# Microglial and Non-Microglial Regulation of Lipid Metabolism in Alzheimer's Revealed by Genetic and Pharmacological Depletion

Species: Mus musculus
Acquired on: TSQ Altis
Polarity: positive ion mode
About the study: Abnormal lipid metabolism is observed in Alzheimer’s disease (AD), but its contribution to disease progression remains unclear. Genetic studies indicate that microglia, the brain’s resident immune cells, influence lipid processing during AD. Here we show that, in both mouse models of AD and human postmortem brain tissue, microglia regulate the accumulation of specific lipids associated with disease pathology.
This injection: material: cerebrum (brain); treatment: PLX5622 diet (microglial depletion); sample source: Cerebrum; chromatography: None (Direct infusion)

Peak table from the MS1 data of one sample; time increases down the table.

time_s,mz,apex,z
22,712.5,5.3e5,1
49,674.4,1.4e7,1
49,760.6,7.5e6,1
49,803.6,2.4e6,-
49,970.5,2.2e6,1
49,831.6,1.6e6,-
49,876.6,1.4e6,-
49,875.6,1.4e6,-
49,878.7,1.4e6,1
49,881.5,1.3e6,-
49,923.6,7.4e5,1
49,932.6,7.4e5,1
49,895.5,7.2e5,1
49,907.5,4.8e5,1
49,954.7,4.6e5,1
49,984.7,4.5e5,1
50,569.4,1.8e7,1
50,613.5,1.4e7,1
50,525.3,9.8e6,1
50,657.5,9.7e6,1
50,501.3,9.6e6,1
50,545.4,9.5e6,1
50,529.4,8.3e6,1
50,573.4,7.5e6,1
50,701.5,7.1e6,1
50,544.3,6.4e6,-
50,732.4,6.4e6,-
50,562.3,6.1e6,1
50,589.4,6.1e6,1
50,617.4,5.9e6,-
50,633.4,5.5e6,1
50,593.3,5.4e6,1
50,661.5,5.4e6,1
50,705.5,4.4e6,1
50,517.3,4.3e6,1
50,745.5,4.3e6,1
50,629.4,4.2e6,1
50,585.4,4.0e6,1
50,572.4,3.9e6,-
50,577.2,3.6e6,1
50,677.5,3.5e6,1
50,750.5,3.4e6,1
50,749.5,3.1e6,-
50,673.3,3.0e6,-
50,561.3,3.0e6,-
50,506.3,2.9e6,-
50,685.3,2.9e6,1
50,541.5,2.8e6,1
50,627.4,2.8e6,1
50,735.6,2.7e6,-
50,721.5,2.6e6,-
50,509.3,2.5e6,-
50,539.4,2.4e6,1
50,715.5,2.3e6,1
50,624.4,2.3e6,-
50,512.3,2.2e6,-
50,671.5,2.2e6,1
50,524.3,2.2e6,-
50,605.4,2.2e6,1
50,559.3,2.1e6,1
50,833.7,2.1e6,-
50,649.4,2.0e6,1
50,597.4,2.0e6,-
50,669.4,2.0e6,1
50,568.5,2.0e6,-
50,623.4,2.0e6,-
50,612.4,1.9e6,-
50,598.4,1.9e6,-
50,667.3,1.9e6,1
50,507.3,1.9e6,-
50,714.4,1.9e6,-
50,693.5,1.8e6,-
50,717.5,1.8e6,-
50,513.3,1.8e6,1
50,600.4,1.8e6,-
50,621.4,1.8e6,1
50,687.4,1.7e6,-
50,688.4,1.7e6,-
50,752.6,1.6e6,-
50,515.2,1.6e6,-
50,641.5,1.6e6,-
50,700.5,1.6e6,-
50,759.6,1.5e6,-
50,625.4,1.5e6,1
50,601.3,1.5e6,1
50,718.5,1.5e6,-
50,653.4,1.5e6,-
50,656.4,1.5e6,-
50,689.5,1.5e6,1
50,565.4,1.5e6,-
50,543.3,1.5e6,-
50,583.6,1.4e6,-
50,609.4,1.4e6,1
50,704.5,1.4e6,-
50,643.5,1.4e6,1
50,611.3,1.4e6,-
50,645.4,1.3e6,1
50,744.5,1.3e6,-
50,523.3,1.3e6,-
50,511.3,1.3e6,-
50,500.4,1.3e6,-
50,626.3,1.3e6,-
50,809.6,1.3e6,-
50,719.5,1.2e6,-
50,691.4,1.2e6,-
50,970.4,1.1e6,-
50,651.4,1.1e6,-
50,619.5,1.1e6,1
50,642.4,1.1e6,-
50,581.4,1.1e6,1
50,557.3,1.1e6,-
50,837.6,1.1e6,-
50,555.3,1.1e6,-
50,640.3,1.1e6,-
50,773.6,1.1e6,-
50,551.4,1.1e6,-
50,603.4,1.1e6,-
50,728.5,1.0e6,-
50,731.5,1.0e6,-
50,596.3,9.9e5,-
50,730.6,9.6e5,-
50,828.6,9.5e5,1
50,655.4,9.4e5,-
50,637.4,9.3e5,-
50,647.5,9.2e5,-
50,729.5,9.0e5,1
50,639.4,8.8e5,-
50,874.6,8.8e5,-
50,853.6,8.6e5,-
50,536.3,8.5e5,-
50,665.5,8.1e5,1
50,699.5,8.0e5,-
50,652.4,7.9e5,-
50,727.5,7.9e5,-
50,567.3,7.8e5,-
50,881.8,7.8e5,-
50,712.5,7.8e5,-
50,664.5,7.6e5,-
50,713.5,7.4e5,-
50,969.3,7.3e5,-
50,893.6,7.0e5,1
50,998.6,7.0e5,1
50,902.6,6.8e5,1
50,608.5,6.4e5,-
50,648.5,6.3e5,-
50,638.3,6.3e5,-
50,897.5,6.2e5,-
50,921.4,6.2e5,1
50,851.6,5.7e5,-
50,859.6,5.2e5,-
50,925.6,5.1e5,1
50,888.6,4.8e5,1
50,905.7,4.7e5,1
50,947.5,4.4e5,-
50,941.5,4.4e5,1
50,901.5,4.3e5,-
50,865.7,4.3e5,-
50,891.5,4.2e5,-
50,960.7,4.2e5,1
50,956.6,4.2e5,1
50,943.7,4.1e5,1
50,909.6,4.0e5,-
50,885.6,3.9e5,-
50,965.7,3.7e5,-
50,988.5,3.6e5,-
50,887.5,3.5e5,-
50,916.7,3.4e5,-
50,930.6,3.4e5,-
50,959.6,3.3e5,-
50,939.6,3.2e5,-
50,981.6,2.9e5,-
50,938.7,2.9e5,-
50,991.8,2.9e5,-
51,583.1,3.2e6,1
51,508.3,2.2e6,-
51,510.3,1.9e6,-
51,599.3,1.8e6,-
51,528.3,1.8e6,-
51,532.4,1.7e6,-
51,631.5,1.7e6,1
51,533.3,1.5e6,-
51,516.3,1.4e6,-
51,554.3,1.2e6,-
51,537.3,1.2e6,-
51,654.4,1.1e6,-
51,535.3,1.1e6,-
51,778.4,1.1e6,-
51,552.3,1.0e6,-
51,726.5,1.0e6,-
51,521.3,1.0e6,-
51,592.4,1.0e6,-
51,566.4,9.5e5,-
51,549.4,8.8e5,-
51,505.2,8.5e5,-
51,558.4,8.1e5,-
51,522.3,7.8e5,-
51,553.0,7.5e5,-
51,576.3,7.0e5,-
51,892.6,6.2e5,-
51,588.1,5.9e5,-
